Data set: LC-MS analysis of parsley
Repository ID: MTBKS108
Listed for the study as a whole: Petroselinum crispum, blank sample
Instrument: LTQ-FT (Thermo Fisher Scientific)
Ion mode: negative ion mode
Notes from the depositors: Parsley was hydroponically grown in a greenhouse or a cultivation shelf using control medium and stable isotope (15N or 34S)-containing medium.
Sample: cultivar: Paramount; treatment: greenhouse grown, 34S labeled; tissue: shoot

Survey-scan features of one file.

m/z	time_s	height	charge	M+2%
385.1872	2384	7.8e4	1	-
221.0493	2384	4.9e4	1	-
1173.3533	2384	2.3e4	1	22
817.3139	2384	2.2e4	1	-
701.2502	2384	2.0e4	1	-
805.3506	2384	1.9e4	1	-
857.2002	2386	9.7e4	1	9
609.2397	2386	8.6e4	1	-
1157.3582	2386	6.5e4	1	23
607.2439	2386	4.1e4	1	-
811.1945	2386	3.3e4	1	25
605.2296	2386	1.7e4	-	-
757.2929	2386	1.7e4	1	-
817.3868	2388	4.4e4	1	-
593.1518	2388	4.1e4	1	-
1015.4419	2388	3.1e4	1	-
437.1670	2388	2.9e4	-	-
685.2554	2388	2.2e4	1	-
823.3611	2388	1.9e4	1	-
813.3766	2390	4.3e4	1	-
777.3191	2390	2.4e4	1	-
526.2505	2390	2.3e4	-	-
650.0645	2390	2.0e4	-	-
421.1640	2390	1.7e4	-	-
969.4193	2392	8.3e4	1	14
679.1522	2392	5.2e4	1	-
693.2965	2392	2.7e4	1	-
449.1096	2392	2.3e4	-	-
581.6364	2392	2.2e4	-	-
985.4147	2392	2.0e4	1	-
1111.3513	2395	8.2e4	1	15
917.3308	2395	4.9e4	1	-
913.3208	2395	3.2e4	1	-
526.2434	2395	2.1e4	-	-
507.1997	2395	1.9e4	1	-
613.9489	2395	1.7e4	-	-
1187.3683	2397	6.7e4	1	26
1107.3417	2397	5.1e4	1	18
669.1679	2397	4.2e4	1	-
993.3467	2397	3.8e4	1	25
